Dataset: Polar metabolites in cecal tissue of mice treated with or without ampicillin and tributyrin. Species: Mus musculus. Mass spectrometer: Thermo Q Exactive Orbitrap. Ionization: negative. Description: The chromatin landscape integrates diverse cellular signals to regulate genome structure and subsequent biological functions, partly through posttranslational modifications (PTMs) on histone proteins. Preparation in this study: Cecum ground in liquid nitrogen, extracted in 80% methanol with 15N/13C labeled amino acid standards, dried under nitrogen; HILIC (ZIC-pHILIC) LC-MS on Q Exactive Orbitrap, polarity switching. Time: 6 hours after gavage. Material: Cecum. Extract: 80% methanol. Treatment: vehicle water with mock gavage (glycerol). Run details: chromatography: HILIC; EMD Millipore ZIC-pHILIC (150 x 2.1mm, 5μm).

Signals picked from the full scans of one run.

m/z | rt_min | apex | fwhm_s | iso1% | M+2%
84.991 | 16.45 | 6.4e4 | 87 | - | -
161.009 | 16.45 | 5.7e4 | 14 | - | -
239.140 | 16.45 | 5.1e4 | 79 | - | -
177.040 | 16.48 | 1.5e5 | 14 | - | -
291.072 | 16.48 | 1.3e5 | 16 | - | -
234.062 | 16.48 | 9.9e4 | 37 | - | -
160.025 | 16.48 | 8.8e4 | 12 | - | -
136.991 | 16.48 | 8.1e4 | 10 | - | -
233.078 | 16.48 | 6.3e4 | 10 | - | -
185.007 | 16.48 | 6.2e4 | 23 | - | -
116.929 | 16.48 | 5.6e4 | 18 | - | -
333.059 | 16.52 | 5.4e5 | 12 | 13 | -
601.163 | 16.52 | 1.5e5 | 12 | 24 | 8
103.999 | 16.55 | 2.0e5 | 160 | - | -
237.989 | 16.55 | 1.4e5 | 14 | - | -
145.052 | 16.55 | 7.8e4 | 8 | - | -
253.050 | 16.55 | 6.7e4 | 14 | - | -
92.026 | 16.55 | 5.5e4 | 8 | - | -
453.070 | 16.55 | 1.3e5 | 8 | 16 | -
459.032 | 16.55 | 9.2e4 | 8 | 10 | -
445.019 | 16.55 | 8.7e4 | 8 | 11 | -
326.989 | 16.58 | 3.4e5 | 12 | - | -
298.024 | 16.58 | 3.2e5 | 31 | 9 | -
194.997 | 16.58 | 2.7e5 | 16 | - | -
221.060 | 16.58 | 2.0e5 | 19 | - | -
254.913 | 16.58 | 1.6e5 | 27 | - | -
170.997 | 16.58 | 8.8e4 | 27 | - | -
255.985 | 16.58 | 8.6e4 | 25 | - | -
268.983 | 16.58 | 7.8e4 | 25 | - | -
245.012 | 16.58 | 5.3e4 | 12 | - | -
559.113 | 16.59 | 9.3e4 | 16 | 26 | 6
549.114 | 16.59 | 5.4e4 | 15 | 24 | 8
105.019 | 16.61 | 1.9e5 | 39 | - | -
240.018 | 16.61 | 8.6e4 | 17 | - | -
227.033 | 16.61 | 7.8e4 | 12 | - | -
256.977 | 16.61 | 5.1e4 | 27 | - | -
531.920 | 16.62 | 6.2e4 | 15 | - | -
84.009 | 16.65 | 3.8e5 | 197 | - | -
73.023 | 16.65 | 2.3e5 | 6 | - | -
322.044 | 16.65 | 2.2e5 | 15 | - | -
80.963 | 16.65 | 7.9e4 | 19 | - | -
116.983 | 16.65 | 5.3e4 | 21 | - | -
135.945 | 16.68 | 1.6e5 | 17 | - | -
142.975 | 16.68 | 1.3e5 | 17 | - | -
441.002 | 16.68 | 6.2e4 | 21 | - | -
414.846 | 16.71 | 2.8e5 | 15 | - | -
196.951 | 16.71 | 2.7e5 | 17 | - | -
334.879 | 16.71 | 2.0e5 | 31 | - | -
196.895 | 16.71 | 1.8e5 | 23 | - | -
684.832 | 16.72 | 7.9e4 | 15 | - | -
117.019 | 16.74 | 5.5e5 | 56 | - | -
259.022 | 16.74 | 2.4e5 | 17 | - | -
158.925 | 16.74 | 1.3e5 | 21 | - | -
167.002 | 16.74 | 8.2e4 | 19 | - | -
111.971 | 16.74 | 7.8e4 | 17 | - | -
294.928 | 16.74 | 6.9e4 | 17 | - | -
390.900 | 16.74 | 6.5e4 | 19 | - | -
136.033 | 16.74 | 6.2e4 | 27 | - | -
137.941 | 16.74 | 5.3e4 | 15 | - | -
261.038 | 16.74 | 4.9e4 | 15 | - | -
610.800 | 16.75 | 2.7e5 | 21 | 6 | 6
488.878 | 16.75 | 2.5e5 | 19 | - | -
586.855 | 16.75 | 1.7e5 | 15 | - | -
96.938 | 16.77 | 1.1e5 | 15 | - | -
260.034 | 16.77 | 8.9e4 | 17 | - | -
356.999 | 16.77 | 5.5e4 | 15 | - | -
195.951 | 16.77 | 4.8e4 | 15 | - | -
608.838 | 16.78 | 5.9e4 | 27 | - | -
738.985 | 16.78 | 4.9e4 | 15 | 12 | 6
225.007 | 16.81 | 9.9e4 | 15 | - | -
510.861 | 16.84 | 9.1e4 | 31 | - | -
534.804 | 16.84 | 6.3e4 | 35 | 7 | 6
314.905 | 16.87 | 2.2e5 | 41 | - | -
210.008 | 16.87 | 1.7e5 | 23 | - | -
203.104 | 16.87 | 7.4e4 | 17 | - | -
266.967 | 16.87 | 6.1e4 | 19 | - | -
97.001 | 16.87 | 5.9e4 | 21 | - | -
560.141 | 16.88 | 4.5e5 | 17 | 22 | 5
526.835 | 16.88 | 6.3e4 | 35 | - | -
168.991 | 16.90 | 5.0e5 | 15 | - | -
262.057 | 16.90 | 1.6e5 | 17 | - | -
182.997 | 16.90 | 1.2e5 | 17 | - | -
59.014 | 16.90 | 8.8e4 | 19 | - | -
412.882 | 16.90 | 8.7e4 | 29 | - | -
279.018 | 16.90 | 6.5e4 | 21 | - | -
763.192 | 16.91 | 5.8e4 | 15 | 28 | 10
532.845 | 16.91 | 5.3e4 | 33 | - | -
112.052 | 16.93 | 4.3e5 | 91 | - | -
73.023 | 16.93 | 4.0e5 | 17 | - | -
230.991 | 16.97 | 1.8e5 | 19 | - | -
629.136 | 16.97 | 2.3e5 | 17 | 25 | 6
72.993 | 17.00 | 3.3e5 | 21 | - | -
274.025 | 17.00 | 2.6e5 | 14 | - | -
241.002 | 17.00 | 6.2e4 | 19 | - | -
133.064 | 17.03 | 1.9e5 | 15 | - | -
238.977 | 17.03 | 1.4e5 | 17 | - | -
153.000 | 17.03 | 1.2e5 | 21 | - | -
327.083 | 17.03 | 9.0e4 | 12 | - | -
349.022 | 17.03 | 7.7e4 | 19 | - | -
172.098 | 17.03 | 5.4e4 | 110 | - | -
548.818 | 17.04 | 6.2e4 | 35 | - | -
128.010 | 17.06 | 4.1e5 | 37 | - | -
73.024 | 17.06 | 3.6e5 | 10 | - | -
289.033 | 17.06 | 1.8e5 | 15 | - | -
59.014 | 17.06 | 8.7e4 | 23 | - | -
273.061 | 17.09 | 8.8e4 | 15 | - | -
232.902 | 17.09 | 7.9e4 | 81 | - | -
330.879 | 17.09 | 7.9e4 | 42 | - | -
276.072 | 17.09 | 7.7e4 | 25 | - | -
450.839 | 17.10 | 6.8e4 | 33 | - | -
216.928 | 17.13 | 1.4e5 | 95 | - | -
192.051 | 17.13 | 9.8e4 | 14 | - | -
256.086 | 17.13 | 7.2e4 | 112 | - | -
189.052 | 17.13 | 6.8e4 | 15 | - | -
131.035 | 17.13 | 5.7e4 | 98 | - | -
482.102 | 17.13 | 5.8e4 | 15 | 16 | 9
253.039 | 17.16 | 1.3e5 | 15 | - | -
236.903 | 17.16 | 6.6e4 | 50 | - | -
505.989 | 17.17 | 3.8e5 | 19 | 13 | 3
402.995 | 17.19 | 1.2e5 | 14 | - | -
146.010 | 17.19 | 5.7e4 | 17 | - | -
535.037 | 17.20 | 4.4e5 | 15 | 17 | 4
170.997 | 17.22 | 6.0e4 | 27 | - | -
128.010 | 17.26 | 3.5e5 | 10 | - | -
296.008 | 17.26 | 3.0e5 | 85 | 9 | 6
230.997 | 17.26 | 8.0e4 | 15 | - | -
194.997 | 17.26 | 5.3e4 | 17 | - | -
700.981 | 17.26 | 7.0e4 | 17 | 19 | 10
782.985 | 17.26 | 5.0e4 | 15 | 16 | -
685.008 | 17.29 | 1.4e5 | 17 | 18 | 6
587.030 | 17.29 | 7.5e4 | 15 | 17 | -
558.005 | 17.29 | 6.2e4 | 17 | 14 | -
193.035 | 17.32 | 6.2e4 | 31 | - | -
579.988 | 17.33 | 1.0e5 | 19 | 11 | 4
677.966 | 17.33 | 5.1e4 | 17 | 16 | -
73.024 | 17.35 | 9.6e4 | 14 | - | -
153.000 | 17.35 | 5.3e4 | 37 | - | -
460.028 | 17.36 | 2.7e5 | 17 | 13 | 4
453.070 | 17.36 | 2.1e5 | 19 | 15 | 4
725.109 | 17.36 | 2.1e5 | 12 | 25 | -
482.010 | 17.36 | 1.5e5 | 19 | 12 | 4
497.984 | 17.36 | 7.0e4 | 19 | 14 | 9
595.961 | 17.36 | 6.9e4 | 17 | 13 | 10
452.073 | 17.36 | 5.4e4 | 19 | - | -
128.010 | 17.38 | 3.8e5 | 12 | - | -
106.041 | 17.38 | 3.5e5 | 12 | - | -
294.083 | 17.38 | 9.0e4 | 17 | 19 | -
197.013 | 17.38 | 6.9e4 | 17 | - | -
202.997 | 17.38 | 6.7e4 | 58 | - | -
145.051 | 17.38 | 4.8e4 | 14 | - | -
241.012 | 17.42 | 8.5e4 | 19 | - | -
423.022 | 17.45 | 1.4e5 | 17 | 16 | -
182.997 | 17.48 | 1.3e5 | 21 | - | -
242.034 | 17.51 | 1.7e5 | 19 | - | -
742.069 | 17.52 | 2.1e5 | 18 | 25 | 7
652.172 | 17.52 | 5.3e4 | 16 | 27 | -
404.014 | 17.55 | 2.7e5 | 16 | 14 | -
79.957 | 17.55 | 8.4e4 | 10 | - | -
620.021 | 17.55 | 4.8e4 | 18 | 11 | -
128.010 | 17.58 | 3.7e5 | 8 | - | -
132.030 | 17.58 | 9.1e4 | 43 | - | -
175.036 | 17.58 | 7.9e4 | 16 | - | -
106.041 | 17.61 | 1.7e5 | 10 | - | -
227.023 | 17.61 | 7.0e4 | 25 | - | -
259.022 | 17.64 | 2.6e5 | 19 | 8 | -
322.078 | 17.68 | 6.4e4 | 25 | - | -
381.985 | 17.68 | 5.4e4 | 16 | - | -
164.957 | 17.71 | 2.3e5 | 47 | - | -
213.007 | 17.71 | 1.7e5 | 21 | - | -
60.009 | 17.71 | 1.2e5 | 85 | - | -
188.020 | 17.71 | 1.1e5 | 16 | - | -
198.918 | 17.71 | 7.9e4 | 43 | - | -
356.999 | 17.71 | 4.8e4 | 16 | - | -
128.010 | 17.74 | 4.0e5 | 10 | - | -
275.088 | 17.77 | 1.4e5 | 16 | 15 | -
241.059 | 17.77 | 7.8e4 | 35 | - | -
184.986 | 17.81 | 5.7e5 | 21 | 4 | -
118.999 | 17.81 | 1.9e5 | 10 | - | -
174.947 | 17.81 | 1.1e5 | 99 | - | -
111.009 | 17.81 | 8.5e4 | 8 | - | -
100.988 | 17.81 | 6.3e4 | 8 | - | -
188.982 | 17.81 | 6.1e4 | 25 | - | -
101.025 | 17.84 | 2.1e5 | 40 | - | -
73.024 | 17.84 | 1.3e5 | 10 | - | -
256.003 | 17.84 | 5.2e4 | 14 | - | -
313.004 | 17.87 | 5.9e4 | 21 | - | -
165.040 | 17.90 | 5.1e5 | 27 | 6 | -
225.007 | 17.90 | 9.7e4 | 21 | - | -
120.994 | 17.90 | 8.5e4 | 20 | - | -
116.929 | 17.90 | 8.4e4 | 47 | - | -
546.076 | 17.91 | 6.0e4 | 16 | 41 | -
128.010 | 17.94 | 4.1e5 | 12 | - | -
170.991 | 17.94 | 2.2e5 | 23 | - | -
147.030 | 17.94 | 1.9e5 | 33 | - | -
271.057 | 17.94 | 1.3e5 | 18 | 12 | -
149.009 | 17.94 | 5.8e4 | 21 | - | -
289.068 | 17.97 | 1.7e5 | 16 | 13 | -
136.007 | 17.97 | 4.8e4 | 19 | - | -
643.118 | 17.97 | 5.3e4 | 16 | 31 | 18
146.046 | 18.00 | 4.5e5 | 21 | - | -
